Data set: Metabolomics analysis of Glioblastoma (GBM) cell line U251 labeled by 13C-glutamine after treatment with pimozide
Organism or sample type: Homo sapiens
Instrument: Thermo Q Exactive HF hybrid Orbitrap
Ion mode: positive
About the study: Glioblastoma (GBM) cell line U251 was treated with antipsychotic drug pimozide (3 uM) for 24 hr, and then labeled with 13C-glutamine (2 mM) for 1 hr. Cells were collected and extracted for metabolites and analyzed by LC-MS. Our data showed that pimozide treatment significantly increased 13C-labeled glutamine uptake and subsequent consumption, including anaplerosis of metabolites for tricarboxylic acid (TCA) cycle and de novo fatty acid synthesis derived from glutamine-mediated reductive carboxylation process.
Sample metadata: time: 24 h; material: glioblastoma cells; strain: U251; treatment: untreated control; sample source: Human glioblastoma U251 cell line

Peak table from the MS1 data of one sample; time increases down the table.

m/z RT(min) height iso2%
276.180 16.00 1.7e5 -
232.154 16.00 4.5e5 -
254.135 16.00 2.1e5 -
309.226 16.02 8.6e5 -
299.146 16.04 5.5e5 -
259.154 16.04 1.4e5 -
231.134 16.05 3.1e5 -
233.078 16.08 5.3e5 -
149.059 16.08 2.5e5 -
211.096 16.09 1.7e5 -
331.205 16.10 4.0e5 -
144.138 16.12 1.4e5 -
599.089 16.13 1.9e5 -
798.446 16.13 1.4e5 -
598.838 16.14 2.2e5 -
598.587 16.14 1.7e5 -
179.106 16.15 2.5e5 -
236.164 16.16 3.1e5 -
403.193 16.16 1.6e5 -
310.017 16.16 7.9e5 8
197.117 16.17 9.3e5 -
288.035 16.17 7.7e5 -
139.075 16.18 2.6e5 -
295.151 16.19 2.5e5 -
290.196 16.19 2.2e5 -
273.169 16.19 2.2e5 -
209.117 16.19 1.4e5 -
343.172 16.23 2.0e5 -
338.216 16.23 1.6e5 -
237.110 16.23 2.1e5 -
281.136 16.23 2.0e5 -
232.154 16.23 1.6e5 -
311.182 16.24 1.7e5 -
181.122 16.24 4.8e5 -
243.206 16.25 2.0e5 -
341.156 16.25 1.8e5 -
216.159 16.29 5.9e5 -
199.133 16.29 3.3e5 -
239.164 16.29 1.7e5 -
776.415 16.30 7.3e5 -
258.169 16.31 1.6e5 -
144.174 16.34 2.6e5 -
237.148 16.34 1.7e5 -
255.159 16.35 3.1e5 -
273.169 16.35 1.7e5 -
716.734 16.38 1.8e5 -
95.085 16.39 2.0e5 -
232.154 16.39 5.7e5 -
97.065 16.40 5.4e5 -
230.154 16.40 2.1e5 -
717.403 16.40 1.5e5 -
302.195 16.40 1.5e5 -
338.181 16.40 1.5e5 -
343.135 16.42 1.7e5 -
211.133 16.44 3.3e5 -
320.206 16.44 2.5e5 -
318.190 16.45 5.9e5 -
226.143 16.45 1.5e5 -
256.154 16.45 1.0e6 -
223.132 16.46 1.7e5 -
257.157 16.47 1.5e5 -
229.142 16.48 2.5e5 -
218.138 16.49 1.4e5 -
246.169 16.50 2.2e5 -
144.138 16.50 1.6e5 -
241.203 16.51 1.8e5 -
270.169 16.51 6.6e5 -
113.096 16.51 3.1e5 -
253.143 16.54 4.9e5 -
313.161 16.55 2.4e5 -
209.117 16.55 2.1e5 -
141.091 16.56 2.0e5 -
318.190 16.57 8.0e5 -
260.149 16.58 2.2e5 -
323.146 16.61 3.8e5 -
842.194 16.61 2.4e5 -
222.146 16.61 1.4e5 -
841.776 16.62 6.5e5 -
841.692 16.62 5.9e5 -
200.164 16.62 3.0e5 -
268.131 16.62 1.8e5 -
843.775 16.62 1.6e5 -
776.947 16.62 1.4e5 -
184.169 16.62 1.5e5 -
842.111 16.62 3.5e5 -
255.158 16.62 3.2e5 -
264.180 16.63 2.9e5 -
777.180 16.63 2.5e5 -
842.027 16.63 4.5e5 -
777.257 16.63 2.2e5 -
843.691 16.63 1.7e5 -
304.157 16.63 3.5e5 -
247.153 16.64 5.6e5 -
113.059 16.64 2.8e5 -
155.106 16.64 2.5e5 -
843.607 16.64 1.6e5 -
841.860 16.64 6.5e5 -
841.608 16.64 3.7e5 -
777.102 16.64 1.9e5 -
841.525 16.64 2.5e5 -
777.025 16.64 1.8e5 -
777.334 16.64 1.6e5 -
369.187 16.65 1.7e5 -
184.206 16.65 2.1e5 -
163.111 16.66 7.0e5 -
245.125 16.66 4.0e5 -
244.153 16.66 2.6e5 -
281.136 16.66 1.7e5 -
223.144 16.67 2.1e5 -
283.151 16.67 2.5e5 -
843.524 16.68 1.6e5 -
371.046 16.68 6.2e5 -
144.138 16.69 9.1e5 -
318.190 16.71 5.3e5 -
311.182 16.72 2.9e5 -
415.072 16.72 2.1e5 -
167.106 16.73 3.0e5 -
214.107 16.73 3.8e5 -
293.195 16.76 8.1e5 -
310.222 16.76 7.1e5 -
238.177 16.77 1.4e5 -
325.248 16.77 3.0e5 -
216.195 16.77 2.9e5 -
347.229 16.77 2.7e5 -
315.177 16.77 1.6e5 -
384.295 16.78 3.4e5 -
211.169 16.78 1.4e5 -
153.127 16.79 1.4e5 -
192.175 16.79 1.8e5 -
241.143 16.83 2.2e5 -
228.159 16.85 8.5e5 -
211.132 16.85 6.8e5 -
193.122 16.85 3.3e5 -
284.148 16.87 2.4e5 -
306.190 16.88 2.5e5 -
225.148 16.88 2.5e5 -
272.149 16.90 4.2e5 -
169.086 16.91 4.5e5 -
61.028 16.91 4.0e5 -
249.109 16.91 2.3e5 -
288.180 16.93 5.4e5 -
213.148 16.95 5.6e5 -
311.146 16.95 2.7e5 -
293.172 16.96 2.4e5 -
385.062 16.96 2.2e5 -
272.185 16.96 1.8e5 -
232.154 16.97 1.5e5 -
277.140 16.98 1.5e5 -
183.101 16.99 6.3e5 -
263.125 16.99 3.6e5 -
241.177 17.00 6.8e5 -
127.111 17.00 4.7e5 -
145.122 17.00 3.0e5 -
295.151 17.01 3.5e5 -
308.206 17.01 1.6e5 -
223.132 17.02 4.4e5 -
239.127 17.02 3.3e5 -
179.106 17.02 2.3e5 -
256.154 17.02 8.5e5 -
144.138 17.05 1.9e5 -
327.177 17.05 1.5e5 -
290.196 17.05 1.4e5 -
209.117 17.08 2.7e5 -
237.148 17.08 2.4e5 -
318.172 17.08 3.5e5 -
286.164 17.10 2.0e5 -
293.135 17.10 1.6e5 -
311.182 17.12 2.6e5 -
84.081 17.13 2.6e5 -
74.096 17.13 3.3e5 -
282.146 17.14 8.4e5 9
156.138 17.14 7.7e5 -
509.355 17.14 6.4e5 3
275.232 17.14 3.6e5 -
288.154 17.14 2.9e5 -
334.185 17.14 2.9e5 -
231.133 17.14 2.5e5 -
316.175 17.14 2.2e5 -
186.221 17.14 2.1e5 -
181.158 17.14 1.8e5 -
227.164 17.14 1.6e5 -
245.175 17.14 1.6e5 -
289.248 17.14 1.6e5 -
198.185 17.14 7.9e5 -
180.174 17.14 5.6e5 -
208.169 17.14 2.9e5 -
247.128 17.14 2.4e5 -
92.037 17.14 2.4e5 -
163.148 17.14 2.2e5 -
339.140 17.14 2.2e5 -
63.707 17.14 1.6e5 -
178.159 17.15 1.8e5 -
200.164 17.15 2.3e5 -
69.045 17.15 3.3e5 -
149.132 17.16 2.1e5 -
177.127 17.17 2.4e5 -
235.130 17.17 3.6e5 -
137.096 17.18 3.0e5 -
318.190 17.18 2.3e5 -
216.159 17.18 1.6e5 -
